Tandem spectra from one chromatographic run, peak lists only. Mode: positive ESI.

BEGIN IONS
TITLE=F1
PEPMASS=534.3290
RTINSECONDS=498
113.064 26
141.092 25
153.076 19
195.063 5
222.152 23
251.052 36
267.996 24
277.188 18
282.279 50
293.207 24
299.060 23
307.109 73
347.223 16
363.173 100
364.172 37
367.824 17
419.240 77
420.229 25
445.283 18
475.299 69
476.295 37
497.273 13
END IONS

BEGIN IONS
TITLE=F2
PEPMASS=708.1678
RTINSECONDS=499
149.044 5
223.068 7
225.062 9
230.142 7
257.221 5
270.998 7
285.252 5
297.090 8
299.067 18
302.060 7
323.175 9
323.908 7
341.014 6
358.064 10
362.016 6
371.091 7
371.123 5
372.107 7
411.241 9
419.386 5
422.400 7
432.092 6
445.108 9
520.294 6
568.636 9
622.972 7
706.507 7
708.167 100
END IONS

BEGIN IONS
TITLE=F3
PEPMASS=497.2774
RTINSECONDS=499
126.031 16
221.069 15
245.098 17
282.819 10
314.998 12
348.015 14
395.364 12
435.769 15
441.054 9
451.777 11
453.718 7
457.291 9
495.412 12
497.271 100
END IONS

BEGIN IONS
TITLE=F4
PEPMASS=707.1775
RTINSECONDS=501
225.174 35
285.019 23
287.009 17
349.115 19
355.065 27
359.021 31
365.157 40
365.320 14
373.063 18
373.110 18
374.092 25
429.091 18
431.101 22
433.075 25
447.121 20
448.125 20
467.223 15
474.370 33
495.265 19
506.112 16
535.332 15
569.059 13
703.292 32
704.494 25
705.473 29
705.542 26
705.580 29
707.167 100
END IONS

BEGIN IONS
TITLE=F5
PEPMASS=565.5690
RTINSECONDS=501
107.083 4
111.078 18
240.270 14
281.295 15
282.281 89
283.282 13
284.294 18
299.058 21
299.308 26
309.315 19
310.305 56
311.302 25
312.316 13
313.060 10
327.344 23
329.341 15
393.962 11
397.846 10
481.262 5
504.343 11
548.549 2
563.358 10
565.561 100
END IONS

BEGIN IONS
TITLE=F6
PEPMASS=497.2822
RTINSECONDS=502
153.133 10
182.023 7
242.115 7
389.364 5
391.292 8
441.212 6
441.241 9
442.220 10
460.232 5
461.282 4
480.415 8
483.059 4
489.652 2
495.209 5
495.268 9
495.426 4
497.275 100
END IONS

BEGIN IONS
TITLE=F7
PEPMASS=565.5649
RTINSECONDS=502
97.102 25
115.115 23
148.055 14
178.870 17
200.869 8
281.295 23
282.279 100
283.290 18
284.274 10
299.302 11
309.330 26
310.314 78
311.317 10
327.336 10
330.391 17
340.966 4
431.247 16
437.925 5
525.940 13
563.369 8
565.561 99
END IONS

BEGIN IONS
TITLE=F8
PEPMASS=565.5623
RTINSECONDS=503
128.115 7
131.090 9
132.100 12
169.119 8
184.075 9
281.295 19
282.279 67
282.317 7
283.286 12
295.112 5
299.306 18
308.900 10
309.327 21
310.312 35
311.315 20
327.336 14
328.345 5
343.010 6
411.401 6
416.738 6
441.117 4
496.452 6
520.076 5
520.580 6
532.449 5
560.127 5
562.444 4
565.567 100
END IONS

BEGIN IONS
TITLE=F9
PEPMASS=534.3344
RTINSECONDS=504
221.190 9
231.062 5
233.057 4
251.047 61
252.051 13
281.290 4
282.275 8
291.160 4
299.306 7
307.109 51
308.112 10
363.175 100
364.175 13
365.171 7
367.211 4
375.298 5
419.235 46
420.234 8
475.297 83
475.358 4
476.292 17
477.311 17
478.298 4
479.305 3
495.844 4
497.276 4
531.214 4
532.391 3
END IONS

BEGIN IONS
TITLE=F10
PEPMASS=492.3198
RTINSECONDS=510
154.093 18
167.068 16
184.067 13
233.045 14
251.042 37
289.106 15
293.210 15
307.102 32
308.110 28
326.140 16
353.196 12
363.172 100
365.156 12
419.219 18
419.779 15
420.221 15
421.087 6
424.019 12
424.226 7
434.286 13
475.243 11
475.295 47
475.459 20
476.294 14
481.715 4
489.319 12
489.408 12
490.313 15
END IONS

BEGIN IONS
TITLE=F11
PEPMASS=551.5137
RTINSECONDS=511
101.071 60
111.055 85
136.074 87
183.056 51
253.268 82
280.253 52
282.276 100
283.283 58
296.250 36
299.309 53
304.265 21
310.303 56
311.139 93
323.181 74
441.147 69
501.338 22
506.401 79
524.809 63
527.980 13
536.508 64
548.392 68
549.274 34
549.379 59
549.475 82
551.518 82
END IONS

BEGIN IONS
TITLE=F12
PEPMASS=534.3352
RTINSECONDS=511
153.063 2
168.150 2
251.045 17
252.050 4
253.046 4
254.043 1
254.247 3
281.296 12
282.279 100
299.304 16
307.105 15
308.109 2
309.106 4
343.258 2
363.170 19
364.170 4
365.167 4
381.201 1
393.179 1
419.234 10
420.231 4
421.229 5
475.293 32
476.301 9
477.297 6
478.298 2
495.268 1
531.359 1
END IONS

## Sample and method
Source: Homo sapiens
Instrument: maXis
Study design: Cultures of human cells and their media were analysed by LC-MS on a maXis instrument.
Preparation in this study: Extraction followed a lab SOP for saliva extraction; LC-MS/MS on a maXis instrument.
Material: cell culture
Method: maXis
Title: Human cell cultures
